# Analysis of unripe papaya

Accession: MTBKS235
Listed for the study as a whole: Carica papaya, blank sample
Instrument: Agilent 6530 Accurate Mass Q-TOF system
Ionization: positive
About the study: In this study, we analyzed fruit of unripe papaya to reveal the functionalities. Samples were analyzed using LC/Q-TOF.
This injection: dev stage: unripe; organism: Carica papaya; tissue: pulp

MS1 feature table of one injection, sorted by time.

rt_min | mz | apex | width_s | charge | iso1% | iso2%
6.27 | 129.019 | 1.6e3 | 8 | - | - | -
6.28 | 203.051 | 1.9e3 | 10 | - | - | -
6.29 | 182.981 | 1.7e3 | 4 | - | - | -
6.32 | 182.978 | 1.6e3 | 3 | - | - | -
6.35 | 168.049 | 3.9e3 | 223 | - | - | -
6.39 | 182.979 | 1.9e3 | 3 | - | - | -
6.42 | 223.987 | 1.7e3 | 35 | - | - | -
6.43 | 129.023 | 1.3e3 | 3 | - | - | -
6.44 | 152.037 | 1.5e3 | 13 | - | - | -
6.48 | 129.021 | 1.4e3 | 18 | - | - | -
6.51 | 232.979 | 1.4e3 | 5 | - | - | -
6.51 | 143.002 | 2.3e3 | 2 | - | - | -
6.54 | 128.025 | 1.5e3 | 30 | - | - | -
6.54 | 232.978 | 1.3e3 | 13 | - | - | -
6.56 | 134.059 | 2.1e3 | 13 | - | - | -
6.59 | 182.978 | 1.7e3 | 8 | - | - | -
6.59 | 336.103 | 1.7e3 | 10 | - | - | -
6.60 | 203.051 | 1.7e3 | 13 | - | - | -
6.60 | 128.027 | 1.5e3 | 3 | - | - | -
6.63 | 128.024 | 1.3e3 | 1 | - | - | -
6.71 | 203.052 | 1.9e3 | 2 | - | - | -
6.72 | 175.975 | 1.3e3 | 30 | - | - | -
6.73 | 129.023 | 1.4e3 | 5 | - | - | -
6.73 | 133.065 | 1.3e3 | 2 | - | - | -
6.77 | 133.066 | 1.3e3 | 7 | - | - | -
6.78 | 153.032 | 1.5e3 | 19 | - | - | -
6.79 | 128.951 | 1.7e3 | 44 | - | - | -
6.80 | 130.967 | 1.3e3 | 2 | - | - | -
6.83 | 153.948 | 1.5e3 | 50 | - | - | -
6.84 | 152.035 | 1.5e3 | 40 | - | - | -
6.85 | 220.116 | 1.4e3 | 12 | - | - | -
6.86 | 145.046 | 1.3e3 | 3 | - | - | -
6.87 | 382.167 | 1.5e3 | 18 | - | - | -
6.91 | 223.987 | 1.4e3 | 6 | - | - | -
6.94 | 153.032 | 1.3e3 | 5 | - | - | -
6.97 | 223.986 | 1.3e3 | 2 | - | - | -
6.98 | 130.965 | 2.0e3 | 130 | - | - | -
6.98 | 182.978 | 2.0e3 | 14 | - | - | -
6.98 | 128.951 | 1.5e3 | 55 | - | - | -
6.98 | 122.963 | 2.0e3 | 126 | - | - | -
7.00 | 232.979 | 1.3e3 | 10 | - | - | -
7.02 | 203.051 | 1.8e3 | 10 | - | - | -
7.07 | 182.975 | 1.7e3 | 2 | - | - | -
7.10 | 232.978 | 1.4e3 | 21 | - | - | -
7.11 | 223.987 | 1.3e3 | 26 | - | - | -
7.12 | 180.086 | 1.3e3 | 13 | - | - | -
7.16 | 203.051 | 1.7e3 | 9 | - | - | -
7.20 | 182.979 | 1.8e3 | 13 | - | - | -
7.24 | 128.025 | 1.4e3 | 45 | - | - | -
7.26 | 130.963 | 1.7e3 | 4 | - | - | -
7.28 | 140.956 | 1.3e3 | 9 | - | - | -
7.34 | 152.039 | 1.4e3 | 11 | - | - | -
7.35 | 203.050 | 1.7e3 | 7 | - | - | -
7.40 | 129.021 | 1.3e3 | 13 | - | - | -
7.41 | 203.049 | 1.3e3 | 4 | - | - | -
7.41 | 158.003 | 2.0e3 | 3 | - | - | -
7.44 | 152.036 | 1.7e3 | 16 | - | - | -
7.46 | 133.065 | 1.5e3 | 5 | - | - | -
7.46 | 232.978 | 1.4e3 | 19 | - | - | -
7.46 | 175.975 | 1.3e3 | 13 | - | - | -
7.48 | 223.987 | 1.3e3 | 12 | - | - | -
7.49 | 182.977 | 1.8e3 | 6 | - | - | -
7.49 | 203.053 | 1.4e3 | 3 | - | - | -
7.53 | 128.024 | 1.4e3 | 17 | - | - | -
7.56 | 203.050 | 1.8e3 | 5 | - | - | -
7.58 | 129.020 | 1.4e3 | 8 | - | - | -
7.64 | 149.043 | 1.3e3 | 12 | - | - | -
7.64 | 153.948 | 1.6e3 | 38 | - | - | -
7.70 | 203.051 | 1.6e3 | 22 | - | - | -
7.75 | 128.025 | 1.5e3 | 6 | - | - | -
7.75 | 203.049 | 1.4e3 | 2 | - | - | -
7.77 | 182.975 | 1.7e3 | 3 | - | - | -
7.80 | 128.951 | 1.6e3 | 24 | - | - | -
7.83 | 129.021 | 1.6e3 | 3 | - | - | -
7.85 | 254.173 | 1.3e3 | 16 | - | - | -
7.87 | 223.989 | 1.3e3 | 3 | - | - | -
7.88 | 140.956 | 1.3e3 | 3 | - | - | -
7.90 | 175.975 | 1.3e3 | 20 | - | - | -
7.93 | 152.035 | 1.3e3 | 10 | - | - | -
7.94 | 153.947 | 1.6e3 | 18 | - | - | -
7.95 | 140.956 | 1.4e3 | 9 | - | - | -
7.97 | 186.960 | 1.3e3 | 3 | - | - | -
8.05 | 232.979 | 1.4e3 | 21 | - | - | -
8.05 | 129.021 | 1.3e3 | 6 | - | - | -
8.07 | 153.032 | 1.3e3 | 37 | - | - | -
8.07 | 153.948 | 1.4e3 | 7 | - | - | -
8.08 | 175.975 | 1.4e3 | 7 | - | - | -
8.08 | 203.051 | 1.3e3 | 9 | - | - | -
8.10 | 96.961 | 2.1e3 | 31 | - | - | -
8.10 | 153.951 | 1.4e3 | 2 | - | - | -
8.12 | 182.978 | 2.3e3 | 16 | - | - | -
8.12 | 153.948 | 1.5e3 | 20 | - | - | -
8.14 | 223.987 | 1.3e3 | 24 | - | - | -
8.19 | 128.953 | 1.3e3 | 3 | - | - | -
8.21 | 152.037 | 1.7e3 | 22 | - | - | -
8.24 | 149.044 | 1.5e3 | 29 | - | - | -
8.24 | 112.006 | 2.8e3 | 236 | - | - | -
8.24 | 128.951 | 1.6e3 | 15 | - | - | -
8.26 | 140.954 | 1.4e3 | 10 | - | - | -
8.26 | 129.020 | 1.3e3 | 7 | - | - | -
8.26 | 112.955 | 1.3e3 | 3 | - | - | -
8.30 | 129.026 | 1.5e3 | 3 | - | - | -
8.30 | 182.981 | 1.7e3 | 3 | - | - | -
8.30 | 232.978 | 1.4e3 | 25 | - | - | -
8.30 | 223.986 | 1.3e3 | 8 | - | - | -
8.31 | 111.010 | 3.0e3 | 360 | - | - | -
8.32 | 182.976 | 1.5e3 | 3 | - | - | -
8.35 | 129.020 | 1.4e3 | 7 | - | - | -
8.37 | 143.000 | 3.0e3 | 186 | - | - | -
8.39 | 182.979 | 1.8e3 | 3 | - | - | -
8.40 | 149.044 | 1.4e3 | 10 | - | - | -
8.42 | 140.956 | 1.3e3 | 5 | - | - | -
8.44 | 158.000 | 2.2e3 | 71 | - | - | -
8.46 | 128.949 | 1.4e3 | 1 | - | - | -
8.47 | 175.975 | 1.3e3 | 21 | - | - | -
8.51 | 125.985 | 4.1e3 | 328 | - | - | -
8.54 | 223.990 | 1.5e3 | 2 | - | - | -
8.54 | 152.036 | 1.5e3 | 10 | - | - | -
8.54 | 169.050 | 1.4e3 | 13 | - | - | -
8.60 | 153.034 | 1.3e3 | 14 | - | - | -
8.61 | 182.980 | 2.0e3 | 5 | - | - | -
8.63 | 128.025 | 1.7e3 | 49 | - | - | -
8.64 | 151.949 | 2.0e3 | 81 | - | - | -
8.65 | 149.045 | 1.3e3 | 8 | - | - | -
8.66 | 182.977 | 1.9e3 | 18 | - | - | -
8.66 | 133.065 | 1.3e3 | 2 | - | - | -
8.68 | 128.951 | 1.8e3 | 20 | - | - | -
8.68 | 158.001 | 1.9e3 | 5 | - | - | -
8.68 | 152.037 | 1.5e3 | 8 | - | - | -
8.74 | 232.979 | 1.5e3 | 8 | - | - | -
8.76 | 149.044 | 1.5e3 | 14 | - | - | -
8.76 | 232.983 | 1.4e3 | 2 | - | - | -
8.78 | 158.004 | 2.2e3 | 2 | - | - | -
8.78 | 153.949 | 1.6e3 | 42 | - | - | -
8.78 | 223.989 | 1.3e3 | 7 | - | - | -
8.81 | 116.054 | 1.3e3 | 12 | - | - | -
8.83 | 232.980 | 1.4e3 | 7 | - | - | -
8.84 | 68.983 | 1.4e3 | 7 | - | - | -
8.87 | 203.052 | 1.5e3 | 47 | - | - | -
8.88 | 152.036 | 1.5e3 | 11 | - | - | -
8.88 | 84.960 | 3.9e3 | 720 | - | - | -
8.89 | 140.953 | 1.5e3 | 2 | - | - | -
8.90 | 232.978 | 1.6e3 | 4 | - | - | -
8.91 | 151.949 | 2.2e3 | 25 | - | - | -
8.93 | 130.966 | 1.8e3 | 49 | - | - | -
8.95 | 153.033 | 1.6e3 | 11 | - | - | -
8.96 | 223.988 | 1.4e3 | 6 | - | - | -
8.97 | 232.981 | 1.5e3 | 3 | - | - | -
8.97 | 128.952 | 1.5e3 | 19 | - | - | -
8.99 | 158.002 | 2.3e3 | 27 | - | - | -
9.00 | 128.027 | 1.4e3 | 3 | - | - | -
9.01 | 175.976 | 1.3e3 | 7 | - | - | -
9.02 | 152.040 | 1.4e3 | 2 | - | - | -
9.03 | 143.001 | 2.5e3 | 21 | - | - | -
9.04 | 129.021 | 1.4e3 | 8 | - | - | -
9.05 | 133.067 | 1.5e3 | 18 | - | - | -
9.05 | 152.038 | 1.3e3 | 2 | - | - | -
9.07 | 182.976 | 1.6e3 | 3 | - | - | -
9.09 | 180.086 | 1.3e3 | 18 | - | - | -
9.09 | 182.982 | 1.5e3 | 2 | - | - | -
9.09 | 140.958 | 1.3e3 | 10 | - | - | -
9.12 | 410.057 | 1.4e3 | 11 | - | - | -
9.15 | 473.053 | 3.8e3 | 17 | - | - | -
9.15 | 128.951 | 1.4e3 | 2 | - | - | -
9.15 | 331.102 | 2.2e3 | 14 | - | - | -
9.16 | 312.091 | 1.6e3 | 2 | - | - | -
9.16 | 383.012 | 1.6e3 | 8 | - | - | -
9.18 | 433.028 | 2.8e3 | 19 | - | - | -
9.18 | 182.980 | 1.7e3 | 11 | - | - | -
9.19 | 490.068 | 2.9e3 | 13 | - | - | -
9.19 | 152.040 | 1.4e3 | 6 | - | - | -
9.19 | 134.060 | 1.3e3 | 9 | - | - | -
9.20 | 491.072 | 1.3e3 | 10 | - | - | -
9.21 | 170.046 | 2.9e3 | 14 | - | - | -
9.22 | 91.055 | 2.6e3 | 17 | - | - | -
9.22 | 475.052 | 1.3e3 | 14 | - | - | -
9.22 | 474.056 | 1.3e3 | 16 | - | - | -
9.23 | 463.976 | 1.4e3 | 13 | - | - | -
9.23 | 182.978 | 1.4e3 | 2 | - | - | -
9.23 | 128.954 | 1.3e3 | 2 | - | - | -
9.24 | 352.080 | 1.6e3 | 12 | - | - | -
9.24 | 152.044 | 1.6e3 | 4 | - | - | -
9.25 | 448.004 | 3.2e3 | 9 | - | - | -
9.25 | 312.088 | 1.3e3 | 4 | - | - | -
9.25 | 129.023 | 1.3e3 | 17 | - | - | -
9.28 | 434.021 | 1.9e3 | 3 | - | - | -
9.28 | 130.963 | 1.4e3 | 2 | - | - | -
9.30 | 143.004 | 2.0e3 | 4 | - | - | -
9.30 | 153.948 | 1.4e3 | 7 | - | - | -
9.33 | 128.951 | 1.4e3 | 8 | - | - | -
9.33 | 116.053 | 1.3e3 | 14 | - | - | -
9.34 | 232.980 | 1.4e3 | 6 | - | - | -
9.36 | 490.072 | 1.7e3 | 2 | - | - | -
9.37 | 91.054 | 1.4e3 | 6 | - | - | -
9.37 | 128.027 | 1.3e3 | 2 | - | - | -
9.37 | 149.045 | 1.4e3 | 26 | - | - | -
9.37 | 371.236 | 1.9e3 | 8 | - | - | -
9.38 | 433.033 | 1.4e3 | 2 | - | - | -
9.39 | 152.039 | 1.3e3 | 4 | - | - | -
9.40 | 232.978 | 1.4e3 | 15 | - | - | -
9.41 | 432.028 | 3.0e3 | 5 | 1 | 34 | -
9.41 | 153.950 | 1.6e3 | 6 | - | - | -
9.43 | 371.237 | 1.9e3 | 7 | - | - | -
9.43 | 128.952 | 1.3e3 | 6 | - | - | -
9.44 | 448.009 | 1.3e3 | 2 | - | - | -
9.45 | 129.021 | 1.3e3 | 8 | - | - | -
9.45 | 140.954 | 1.5e3 | 6 | - | - | -
9.46 | 133.067 | 1.6e3 | 7 | - | - | -
9.46 | 128.025 | 1.4e3 | 7 | - | - | -
9.47 | 158.001 | 2.2e3 | 18 | - | - | -
9.47 | 182.980 | 1.8e3 | 13 | - | - | -
9.47 | 140.957 | 1.3e3 | 2 | - | - | -
9.49 | 153.951 | 1.3e3 | 1 | - | - | -
9.50 | 330.098 | 1.4e3 | 3 | - | - | -
9.51 | 149.044 | 1.4e3 | 13 | - | - | -
9.51 | 128.951 | 1.5e3 | 14 | - | - | -
9.53 | 182.976 | 1.6e3 | 2 | - | - | -
9.53 | 128.023 | 1.3e3 | 3 | - | - | -
9.54 | 153.948 | 1.5e3 | 6 | - | - | -
9.55 | 182.980 | 2.4e3 | 4 | - | - | -
9.55 | 169.052 | 1.4e3 | 14 | - | - | -
9.57 | 128.026 | 1.7e3 | 14 | - | - | -
9.57 | 223.989 | 1.4e3 | 11 | - | - | -
9.59 | 371.242 | 1.7e3 | 2 | - | - | -
9.59 | 152.036 | 1.4e3 | 17 | - | - | -
9.60 | 112.006 | 2.7e3 | 64 | - | - | -
9.62 | 143.001 | 2.7e3 | 32 | - | - | -
9.62 | 140.955 | 1.7e3 | 6 | - | - | -
9.63 | 157.998 | 1.9e3 | 2 | - | - | -
9.68 | 182.979 | 1.6e3 | 5 | - | - | -
9.68 | 158.001 | 2.0e3 | 15 | - | - | -
9.69 | 153.949 | 1.7e3 | 11 | - | - | -
9.69 | 232.980 | 1.3e3 | 12 | - | - | -
9.72 | 134.060 | 3.3e3 | 13 | 1 | 18 | -
9.75 | 111.011 | 2.1e3 | 2 | - | - | -
9.77 | 143.001 | 2.7e3 | 55 | - | - | -
9.77 | 129.021 | 1.5e3 | 14 | - | - | -
9.78 | 182.980 | 2.1e3 | 1 | - | - | -
9.80 | 128.027 | 1.4e3 | 3 | - | - | -
9.81 | 152.043 | 1.3e3 | 1 | - | - | -
9.82 | 140.954 | 1.3e3 | 4 | - | - | -
9.85 | 175.977 | 1.4e3 | 3 | - | - | -
9.87 | 128.952 | 1.6e3 | 18 | - | - | -
9.87 | 149.044 | 1.3e3 | 18 | - | - | -
9.90 | 151.950 | 2.3e3 | 64 | - | - | -
9.91 | 96.961 | 2.0e3 | 7 | - | - | -
9.92 | 232.980 | 1.4e3 | 14 | - | - | -
9.94 | 153.949 | 1.4e3 | 11 | - | - | -
9.94 | 152.037 | 1.4e3 | 12 | - | - | -
9.95 | 223.987 | 1.3e3 | 15 | - | - | -
9.96 | 122.964 | 2.1e3 | 146 | - | - | -
9.99 | 182.980 | 1.8e3 | 10 | - | - | -
10.01 | 168.050 | 4.0e3 | 27 | - | - | -
10.02 | 203.052 | 1.5e3 | 16 | - | - | -
10.02 | 128.025 | 1.5e3 | 10 | - | - | -
10.02 | 152.038 | 1.5e3 | 7 | - | - | -
10.05 | 370.234 | 1.9e3 | 19 | - | - | -
10.08 | 158.001 | 2.3e3 | 21 | - | - | -
10.09 | 153.950 | 1.6e3 | 5 | - | - | -
10.13 | 370.230 | 1.7e3 | 2 | - | - | -
10.13 | 223.985 | 1.3e3 | 2 | - | - | -
10.18 | 151.948 | 1.6e3 | 2 | - | - | -
10.18 | 153.950 | 1.4e3 | 5 | - | - | -
10.20 | 130.965 | 1.9e3 | 60 | - | - | -
10.20 | 185.064 | 1.3e3 | 7 | - | - | -
10.20 | 158.002 | 2.1e3 | 28 | - | - | -
10.21 | 140.955 | 1.4e3 | 18 | - | - | -
10.22 | 151.952 | 1.6e3 | 1 | - | - | -
10.22 | 203.054 | 1.4e3 | 3 | - | - | -
10.23 | 151.950 | 2.0e3 | 5 | - | - | -
10.23 | 153.034 | 1.5e3 | 4 | - | - | -
10.23 | 112.005 | 2.5e3 | 2 | - | - | -
10.26 | 129.021 | 1.5e3 | 24 | - | - | -
10.26 | 203.051 | 1.2e3 | 6 | - | - | -
10.27 | 232.979 | 1.3e3 | 14 | - | - | -
10.28 | 128.025 | 1.3e3 | 16 | - | - | -
10.37 | 153.032 | 1.4e3 | 14 | - | - | -
10.40 | 140.956 | 1.4e3 | 3 | - | - | -
10.40 | 152.036 | 1.5e3 | 9 | - | - | -
10.45 | 151.949 | 2.1e3 | 21 | - | - | -
10.46 | 223.986 | 1.6e3 | 6 | - | - | -
10.46 | 203.051 | 1.3e3 | 13 | - | - | -
10.48 | 232.979 | 1.5e3 | 11 | - | - | -
10.49 | 370.230 | 1.3e3 | 3 | - | - | -
10.51 | 182.978 | 1.8e3 | 5 | - | - | -
10.51 | 175.975 | 1.3e3 | 12 | - | - | -
10.53 | 129.020 | 1.3e3 | 1 | - | - | -
10.54 | 128.025 | 1.7e3 | 18 | - | - | -
10.54 | 140.955 | 1.5e3 | 7 | - | - | -
10.54 | 153.949 | 1.7e3 | 26 | - | - | -
10.55 | 130.965 | 1.9e3 | 17 | - | - | -
10.55 | 152.037 | 1.4e3 | 17 | - | - | -
10.56 | 128.951 | 1.6e3 | 19 | - | - | -
10.60 | 182.977 | 1.5e3 | 1 | - | - | -
10.63 | 175.978 | 1.3e3 | 3 | - | - | -
10.63 | 182.980 | 1.7e3 | 2 | - | - | -
10.64 | 129.023 | 1.4e3 | 14 | - | - | -
10.66 | 128.955 | 1.4e3 | 2 | - | - | -
10.68 | 140.956 | 1.4e3 | 6 | - | - | -
10.68 | 168.050 | 4.2e3 | 60 | - | - | -
10.69 | 151.951 | 2.2e3 | 8 | - | - | -
10.73 | 151.949 | 2.2e3 | 6 | - | - | -
10.75 | 152.034 | 1.3e3 | 1 | - | - | -
10.76 | 153.950 | 1.3e3 | 8 | - | - | -
10.79 | 158.002 | 2.2e3 | 30 | - | - | -
10.79 | 140.954 | 1.7e3 | 9 | - | - | -
10.80 | 130.966 | 1.9e3 | 18 | - | - | -
10.83 | 111.011 | 2.0e3 | 3 | - | - | -
10.83 | 151.951 | 1.8e3 | 2 | - | - | -
10.83 | 223.989 | 1.5e3 | 14 | - | - | -
10.85 | 203.051 | 1.3e3 | 9 | - | - | -
10.85 | 128.952 | 1.4e3 | 15 | - | - | -
10.86 | 149.044 | 1.4e3 | 18 | - | - | -
10.87 | 182.977 | 1.9e3 | 1 | - | - | -
10.87 | 129.020 | 1.4e3 | 2 | - | - | -
10.90 | 149.952 | 3.6e3 | 53 | - | - | -
10.91 | 142.962 | 1.3e3 | 4 | - | - | -
10.91 | 370.235 | 1.3e3 | 3 | - | - | -
10.92 | 122.964 | 1.9e3 | 50 | - | - | -
10.92 | 232.979 | 1.4e3 | 26 | - | - | -
10.93 | 140.958 | 1.3e3 | 2 | - | - | -
10.95 | 143.001 | 2.7e3 | 24 | - | - | -
10.95 | 152.037 | 1.5e3 | 12 | - | - | -
10.97 | 186.957 | 1.4e3 | 3 | - | - | -
11.00 | 152.035 | 1.5e3 | 6 | - | - | -
11.01 | 182.981 | 2.0e3 | 5 | - | - | -
11.01 | 153.949 | 1.6e3 | 18 | - | - | -
11.03 | 129.022 | 1.4e3 | 13 | - | - | -
11.04 | 140.955 | 1.5e3 | 4 | - | - | -
11.05 | 175.976 | 1.5e3 | 7 | - | - | -
11.05 | 152.037 | 1.5e3 | 12 | - | - | -
11.05 | 143.001 | 2.7e3 | 10 | - | - | -
11.07 | 149.954 | 3.4e3 | 2 | - | - | -
11.08 | 182.979 | 1.7e3 | 2 | - | - | -
11.10 | 223.989 | 1.3e3 | 10 | - | - | -
11.10 | 151.949 | 2.3e3 | 23 | - | - | -
11.13 | 111.010 | 2.8e3 | 125 | - | - | -
11.13 | 232.980 | 1.5e3 | 4 | - | - | -
11.14 | 158.003 | 1.9e3 | 4 | - | - | -
11.14 | 149.045 | 1.6e3 | 7 | - | - | -
11.15 | 143.959 | 1.3e3 | 5 | - | - | -
11.16 | 125.986 | 4.1e3 | 261 | - | - | -
11.16 | 130.966 | 1.8e3 | 15 | - | - | -
11.16 | 232.978 | 1.6e3 | 7 | - | - | -
11.17 | 143.000 | 2.6e3 | 14 | - | - | -
11.17 | 158.000 | 1.9e3 | 2 | - | - | -
11.17 | 203.051 | 1.6e3 | 11 | - | - | -
11.18 | 68.983 | 1.3e3 | 10 | - | - | -
11.19 | 140.955 | 1.5e3 | 5 | - | - | -
11.19 | 175.975 | 1.3e3 | 7 | - | - | -
11.20 | 153.949 | 1.4e3 | 6 | - | - | -
11.23 | 152.036 | 1.4e3 | 5 | - | - | -
11.25 | 151.950 | 1.9e3 | 1 | - | - | -
11.25 | 128.023 | 1.4e3 | 2 | - | - | -
11.26 | 151.947 | 2.1e3 | 1 | - | - | -
11.26 | 153.947 | 1.3e3 | 2 | - | - | -
11.27 | 182.979 | 2.0e3 | 10 | - | - | -
11.27 | 130.965 | 1.8e3 | 4 | - | - | -
11.28 | 158.001 | 2.2e3 | 6 | - | - | -
11.28 | 182.982 | 2.0e3 | 10 | - | - | -
11.28 | 203.054 | 1.4e3 | 4 | - | - | -
11.29 | 140.955 | 1.5e3 | 16 | - | - | -
11.29 | 175.976 | 1.3e3 | 20 | - | - | -
11.31 | 68.983 | 1.4e3 | 16 | - | - | -
11.31 | 140.957 | 1.4e3 | 5 | - | - | -
11.33 | 153.032 | 1.6e3 | 21 | - | - | -
11.33 | 152.038 | 1.5e3 | 7 | - | - | -
11.35 | 129.021 | 1.7e3 | 23 | - | - | -
11.35 | 128.026 | 1.6e3 | 9 | - | - | -
11.35 | 203.053 | 1.3e3 | 7 | - | - | -
11.37 | 158.002 | 2.0e3 | 11 | - | - | -
11.42 | 142.999 | 2.4e3 | 2 | - | - | -
11.42 | 112.007 | 2.9e3 | 171 | - | - | -
11.47 | 149.952 | 3.4e3 | 84 | - | - | -
11.47 | 130.966 | 1.7e3 | 11 | - | - | -
11.48 | 151.950 | 2.1e3 | 39 | - | - | -
11.48 | 96.962 | 1.7e3 | 52 | - | - | -
11.52 | 232.982 | 1.3e3 | 3 | - | - | -
11.56 | 152.037 | 1.5e3 | 18 | - | - | -
11.58 | 97.968 | 4.1e3 | 473 | - | - | -
11.59 | 143.001 | 2.8e3 | 69 | - | - | -
11.60 | 140.956 | 1.7e3 | 11 | - | - | -
11.60 | 223.990 | 1.3e3 | 10 | - | - | -
11.61 | 153.949 | 1.6e3 | 20 | - | - | -
11.64 | 175.976 | 1.3e3 | 13 | - | - | -
11.64 | 182.980 | 1.9e3 | 10 | - | - | -
11.64 | 128.024 | 1.7e3 | 8 | - | - | -
11.64 | 128.954 | 1.3e3 | 4 | - | - | -
11.67 | 128.952 | 1.7e3 | 27 | - | - | -
11.67 | 185.064 | 1.3e3 | 13 | - | - | -
11.68 | 128.028 | 1.3e3 | 2 | - | - | -
11.69 | 140.953 | 1.3e3 | 4 | - | - | -
11.70 | 182.981 | 1.9e3 | 10 | - | - | -
11.71 | 128.953 | 1.7e3 | 6 | - | - | -
11.73 | 182.977 | 1.8e3 | 3 | - | - | -
11.73 | 116.053 | 1.4e3 | 29 | - | - | -
11.76 | 140.954 | 1.7e3 | 9 | - | - | -
11.76 | 232.979 | 1.6e3 | 8 | - | - | -
11.77 | 130.966 | 2.1e3 | 23 | - | - | -
11.78 | 182.976 | 1.8e3 | 2 | - | - | -
